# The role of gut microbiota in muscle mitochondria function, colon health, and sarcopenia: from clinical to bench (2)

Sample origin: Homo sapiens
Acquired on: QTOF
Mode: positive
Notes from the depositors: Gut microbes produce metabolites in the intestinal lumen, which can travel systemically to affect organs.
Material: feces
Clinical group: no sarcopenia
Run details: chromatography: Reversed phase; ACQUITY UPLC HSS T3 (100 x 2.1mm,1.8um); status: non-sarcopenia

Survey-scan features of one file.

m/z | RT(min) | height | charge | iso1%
301.216 | 5.62 | 8.0e2 | - | -
295.152 | 5.62 | 3.8e2 | - | -
107.967 | 5.62 | 3.4e2 | - | -
111.000 | 5.63 | 5.7e2 | - | -
262.981 | 5.63 | 5.1e2 | - | -
253.142 | 5.63 | 3.3e2 | - | -
207.138 | 5.63 | 3.2e2 | - | -
529.889 | 5.63 | 2.6e2 | - | -
130.024 | 5.64 | 8.8e2 | - | -
369.224 | 5.65 | 5.1e2 | - | -
349.174 | 5.65 | 3.9e2 | - | -
351.214 | 5.66 | 9.0e2 | - | -
249.146 | 5.66 | 7.2e2 | - | -
427.266 | 5.67 | 4.3e2 | - | -
378.248 | 5.67 | 4.4e2 | - | -
247.169 | 5.67 | 3.3e2 | - | -
341.193 | 5.67 | 3.0e2 | - | -
279.157 | 5.68 | 5.9e2 | - | -
127.075 | 5.68 | 3.4e2 | - | -
207.158 | 5.69 | 2.3e2 | - | -
361.285 | 5.70 | 6.9e2 | - | -
398.341 | 5.71 | 1.1e3 | - | -
271.060 | 5.71 | 4.0e2 | - | -
335.219 | 5.72 | 3.4e2 | - | -
302.162 | 5.72 | 3.1e2 | - | -
473.216 | 5.73 | 2.9e2 | - | -
220.094 | 5.74 | 4.3e2 | - | -
207.138 | 5.74 | 3.5e2 | - | -
799.570 | 5.76 | 7.8e2 | - | -
447.249 | 5.76 | 7.8e2 | - | -
365.171 | 5.76 | 7.3e2 | - | -
426.321 | 5.76 | 4.8e2 | - | -
391.284 | 5.76 | 4.1e2 | - | -
127.076 | 5.76 | 3.3e2 | - | -
113.060 | 5.76 | 2.7e2 | - | -
335.159 | 5.77 | 1.0e3 | - | -
431.276 | 5.77 | 5.3e2 | - | -
227.164 | 5.80 | 9.2e2 | - | -
209.154 | 5.82 | 8.7e2 | - | -
295.021 | 5.82 | 4.8e2 | - | -
835.531 | 5.82 | 1.0e3 | - | -
445.234 | 5.82 | 4.0e2 | - | -
82.998 | 5.82 | 2.6e2 | - | -
187.065 | 5.83 | 3.1e2 | - | -
265.179 | 5.87 | 1.0e3 | - | -
459.237 | 5.87 | 8.3e2 | - | -
336.236 | 5.87 | 3.2e2 | - | -
383.203 | 5.87 | 3.1e2 | - | -
348.274 | 5.88 | 5.4e2 | - | -
107.070 | 5.88 | 4.0e2 | - | -
253.180 | 5.88 | 2.7e2 | - | -
457.222 | 5.89 | 7.9e2 | - | -
321.168 | 5.89 | 2.8e2 | - | -
283.190 | 5.91 | 6.0e2 | - | -
305.172 | 5.92 | 8.0e2 | - | -
281.174 | 5.92 | 5.0e2 | - | -
300.217 | 5.92 | 5.0e2 | - | -
553.293 | 5.93 | 1.0e3 | 1 | 39
607.311 | 5.94 | 3.4e2 | - | -
295.152 | 5.94 | 2.6e2 | - | -
263.162 | 5.97 | 5.1e2 | - | -
225.185 | 5.97 | 4.7e2 | - | -
529.889 | 5.97 | 3.3e2 | - | -
247.169 | 5.97 | 3.2e2 | - | -
414.336 | 5.97 | 6.3e2 | - | -
325.199 | 5.98 | 9.5e2 | - | -
229.142 | 5.98 | 3.3e2 | - | -
341.193 | 5.98 | 3.2e2 | - | -
249.184 | 5.99 | 6.2e2 | - | -
285.205 | 5.99 | 3.2e2 | - | -
332.171 | 6.00 | 3.6e2 | - | -
225.148 | 6.00 | 3.0e2 | - | -
240.987 | 6.00 | 3.0e2 | - | -
127.075 | 6.01 | 3.5e2 | - | -
361.175 | 6.02 | 8.5e2 | - | -
349.198 | 6.02 | 5.6e2 | - | -
416.351 | 6.02 | 4.4e2 | - | -
273.123 | 6.03 | 3.6e2 | - | -
338.967 | 6.04 | 6.0e2 | - | -
293.173 | 6.04 | 4.3e2 | - | -
397.228 | 6.05 | 8.7e2 | - | -
459.237 | 6.07 | 3.9e2 | - | -
339.189 | 6.07 | 3.6e2 | - | -
225.149 | 6.09 | 3.1e2 | - | -
714.302 | 6.10 | 3.8e2 | - | -
381.311 | 6.11 | 9.4e2 | - | -
333.203 | 6.11 | 5.8e2 | - | -
385.342 | 6.11 | 4.6e2 | - | -
541.240 | 6.12 | 7.5e2 | - | -
229.140 | 6.12 | 3.2e2 | - | -
519.257 | 6.13 | 9.9e2 | - | -
542.288 | 6.13 | 5.9e2 | - | -
311.220 | 6.13 | 5.5e2 | - | -
253.215 | 6.13 | 2.9e2 | - | -
107.070 | 6.15 | 3.5e2 | - | -
241.179 | 6.16 | 5.5e2 | - | -
223.169 | 6.16 | 5.6e2 | - | -
253.180 | 6.17 | 4.5e2 | - | -
426.321 | 6.17 | 2.8e2 | - | -
839.562 | 6.18 | 1.1e3 | 1 | 44
373.273 | 6.18 | 9.5e2 | - | -
298.144 | 6.18 | 7.8e2 | - | -
529.889 | 6.21 | 3.7e2 | - | -
145.123 | 6.21 | 5.0e2 | - | -
539.223 | 6.21 | 3.4e2 | - | -
385.115 | 6.23 | 3.6e2 | - | -
89.060 | 6.25 | 8.7e2 | - | -
455.206 | 6.25 | 5.5e2 | - | -
361.174 | 6.26 | 5.6e2 | - | -
335.219 | 6.26 | 7.6e2 | - | -
318.227 | 6.26 | 7.0e2 | - | -
237.184 | 6.26 | 4.9e2 | - | -
301.200 | 6.26 | 4.6e2 | - | -
339.156 | 6.26 | 2.8e2 | - | -
95.086 | 6.29 | 2.4e2 | - | -
555.308 | 6.32 | 5.1e2 | - | -
230.248 | 6.34 | 9.6e2 | - | -
851.503 | 6.36 | 1.0e3 | 1 | 53
226.180 | 6.36 | 4.5e2 | - | -
445.234 | 6.36 | 8.0e2 | - | -
298.144 | 6.39 | 4.7e2 | - | -
287.222 | 6.40 | 7.7e2 | - | -
251.200 | 6.40 | 3.8e2 | - | -
269.211 | 6.41 | 7.4e2 | - | -
347.183 | 6.41 | 3.8e2 | - | -
422.290 | 6.42 | 7.2e2 | - | -
187.065 | 6.42 | 2.9e2 | - | -
293.173 | 6.42 | 2.4e2 | - | -
611.282 | 6.43 | 4.4e2 | - | -
88.048 | 6.43 | 3.0e2 | - | -
405.264 | 6.43 | 3.0e2 | - | -
349.198 | 6.44 | 4.7e2 | - | -
290.269 | 6.45 | 7.2e2 | - | -
181.122 | 6.45 | 3.5e2 | - | -
360.237 | 6.46 | 3.7e2 | - | -
342.226 | 6.47 | 2.8e2 | - | -
207.159 | 6.47 | 2.5e2 | - | -
253.179 | 6.50 | 2.6e2 | - | -
353.230 | 6.51 | 5.9e2 | - | -
255.195 | 6.51 | 2.7e2 | - | -
485.267 | 6.53 | 9.3e2 | - | -
263.162 | 6.53 | 4.6e2 | - | -
107.070 | 6.53 | 3.5e2 | - | -
592.319 | 6.53 | 3.5e2 | - | -
302.215 | 6.53 | 3.3e2 | - | -
313.238 | 6.53 | 3.1e2 | - | -
325.199 | 6.54 | 3.0e2 | - | -
281.174 | 6.56 | 2.9e2 | - | -
296.230 | 6.56 | 2.6e2 | - | -
240.987 | 6.57 | 3.0e2 | - | -
291.194 | 6.57 | 2.4e2 | - | -
130.159 | 6.59 | 4.2e2 | - | -
229.140 | 6.60 | 2.9e2 | - | -
448.223 | 6.61 | 3.4e2 | - | -
209.154 | 6.61 | 3.1e2 | - | -
95.086 | 6.63 | 9.0e2 | - | -
266.152 | 6.63 | 3.3e2 | - | -
211.169 | 6.64 | 9.1e2 | - | -
193.159 | 6.64 | 7.5e2 | - | -
175.148 | 6.64 | 7.2e2 | - | -
81.070 | 6.64 | 6.1e2 | - | -
365.193 | 6.64 | 4.3e2 | - | -
267.195 | 6.64 | 4.1e2 | - | -
109.101 | 6.65 | 5.5e2 | - | -
347.184 | 6.65 | 2.8e2 | - | -
279.093 | 6.65 | 3.6e2 | - | -
254.248 | 6.66 | 8.1e2 | - | -
158.154 | 6.69 | 7.3e2 | - | -
328.248 | 6.73 | 8.5e2 | - | -
307.189 | 6.74 | 5.7e2 | - | -
256.263 | 6.74 | 4.8e2 | - | -
281.172 | 6.74 | 3.2e2 | - | -
333.203 | 6.75 | 9.7e2 | - | -
262.981 | 6.75 | 6.9e2 | - | -
347.183 | 6.75 | 3.3e2 | - | -
397.256 | 6.75 | 3.0e2 | - | -
338.967 | 6.75 | 6.1e2 | - | -
529.889 | 6.75 | 4.1e2 | - | -
283.190 | 6.75 | 4.0e2 | - | -
369.224 | 6.75 | 3.9e2 | - | -
229.141 | 6.75 | 3.8e2 | - | -
305.172 | 6.76 | 4.8e2 | - | -
253.216 | 6.76 | 4.3e2 | - | -
107.967 | 6.76 | 4.2e2 | - | -
325.199 | 6.77 | 2.9e2 | - | -
311.221 | 6.78 | 5.6e2 | - | -
367.208 | 6.78 | 3.6e2 | - | -
269.211 | 6.78 | 3.0e2 | - | -
237.185 | 6.78 | 2.5e2 | - | -
240.987 | 6.79 | 3.0e2 | - | -
255.195 | 6.80 | 3.4e2 | - | -
351.214 | 6.80 | 8.3e2 | - | -
346.258 | 6.80 | 7.3e2 | - | -
364.269 | 6.80 | 3.3e2 | - | -
293.211 | 6.82 | 9.6e2 | - | -
104.993 | 6.82 | 5.6e2 | - | -
359.219 | 6.84 | 9.9e2 | - | -
301.216 | 6.84 | 9.6e2 | - | -
319.227 | 6.84 | 6.9e2 | - | -
441.227 | 6.85 | 4.4e2 | - | -
